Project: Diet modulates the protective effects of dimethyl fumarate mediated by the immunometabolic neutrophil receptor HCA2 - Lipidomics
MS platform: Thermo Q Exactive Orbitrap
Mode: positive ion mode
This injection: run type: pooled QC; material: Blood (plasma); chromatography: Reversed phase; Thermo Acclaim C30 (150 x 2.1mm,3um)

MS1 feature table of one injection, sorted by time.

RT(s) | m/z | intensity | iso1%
484 | 929.508 | 1.3e6 | -
484 | 777.586 | 1.3e6 | -
484 | 771.560 | 1.1e6 | -
484 | 841.617 | 9.5e5 | 77
484 | 844.585 | 8.6e5 | -
484 | 889.525 | 7.4e5 | -
484 | 1592.084 | 6.3e5 | -
487 | 852.558 | 8.6e6 | 49
487 | 857.516 | 3.2e6 | 57
487 | 835.532 | 3.1e6 | 41
487 | 779.605 | 1.3e6 | -
491 | 878.567 | 6.3e6 | 63
491 | 816.550 | 4.2e6 | 53
491 | 882.598 | 2.8e6 | 61
491 | 690.540 | 9.1e5 | 44
491 | 892.625 | 7.0e5 | -
494 | 740.559 | 1.1e7 | 50
494 | 601.518 | 1.0e7 | 40
494 | 623.503 | 9.0e6 | 44
494 | 839.553 | 4.3e6 | 53
494 | 1476.855 | 3.7e6 | 81
494 | 1498.838 | 2.2e6 | 87
494 | 883.531 | 2.1e6 | 61
494 | 1493.883 | 2.0e6 | 90
494 | 822.526 | 1.7e6 | 42
494 | 714.542 | 1.4e6 | -
494 | 791.603 | 1.0e6 | -
494 | 1605.088 | 9.5e5 | -
494 | 1626.068 | 7.9e5 | -
494 | 870.612 | 6.7e5 | 67
494 | 1169.815 | 6.6e5 | -
497 | 846.522 | 6.9e6 | 44
497 | 816.589 | 5.0e6 | 59
497 | 1534.078 | 2.5e6 | -
497 | 794.510 | 1.8e6 | -
497 | 1536.085 | 1.7e6 | -
497 | 1524.093 | 1.1e6 | -
497 | 863.510 | 1.0e6 | 36
497 | 923.557 | 5.7e5 | -
500 | 805.619 | 1.2e7 | -
500 | 896.535 | 6.2e6 | -
500 | 1610.108 | 4.4e6 | 103
500 | 740.522 | 3.9e6 | 55
500 | 827.597 | 3.3e6 | -
500 | 649.517 | 1.9e6 | -
500 | 800.579 | 1.9e6 | 48
500 | 750.564 | 1.9e6 | -
500 | 1526.113 | 1.4e6 | -
503 | 1550.110 | 8.6e6 | 97
503 | 1584.107 | 7.8e6 | 85
503 | 766.573 | 6.3e6 | 51
503 | 1231.332 | 3.7e6 | 174
503 | 1622.108 | 2.1e6 | -
506 | 1576.126 | 8.6e6 | 72
506 | 1617.149 | 7.0e6 | -
506 | 1572.624 | 6.0e6 | 57
506 | 685.561 | 5.6e6 | -
506 | 2390.672 | 4.9e6 | 42
506 | 807.672 | 4.5e6 | -
506 | 1623.114 | 4.1e6 | 183
506 | 1985.378 | 3.8e6 | -
506 | 1963.904 | 3.7e6 | 120
506 | 716.554 | 3.7e6 | -
506 | 1571.622 | 3.4e6 | -
506 | 1180.840 | 3.3e6 | -
506 | 1636.626 | 2.8e6 | -
506 | 1486.142 | 2.5e6 | -
506 | 790.576 | 2.5e6 | -
506 | 2378.690 | 2.4e6 | -
506 | 1220.340 | 2.2e6 | 130
506 | 1181.342 | 1.9e6 | -
506 | 1936.396 | 1.4e6 | -
506 | 1626.136 | 1.4e6 | -
506 | 2040.392 | 1.4e6 | -
509 | 1535.156 | 1.1e7 | 98
509 | 776.577 | 1.1e7 | 47
509 | 1640.594 | 4.8e6 | -
509 | 1410.105 | 4.0e6 | -
509 | 1647.618 | 2.9e6 | -
509 | 844.519 | 2.6e6 | 61
509 | 1999.397 | 2.3e6 | 110
509 | 1428.123 | 2.3e6 | 63
509 | 2051.403 | 1.8e6 | 154
509 | 1597.120 | 1.3e6 | 122
513 | 1660.125 | 1.2e7 | 112
513 | 1653.094 | 7.0e6 | 42
513 | 802.593 | 6.4e6 | 51
513 | 1601.110 | 4.6e6 | -
513 | 1652.092 | 3.5e6 | -
513 | 1557.131 | 2.7e6 | 111
513 | 1585.611 | 1.2e6 | -
513 | 1619.132 | 1.0e6 | -
517 | 1664.159 | 1.2e7 | 102
517 | 728.519 | 9.3e6 | 42
517 | 599.502 | 9.2e6 | -
517 | 1535.072 | 1.4e6 | -
520 | 737.640 | 1.3e7 | -
520 | 1561.097 | 8.4e6 | -
520 | 1630.103 | 2.3e6 | -
520 | 742.570 | 2.0e6 | -
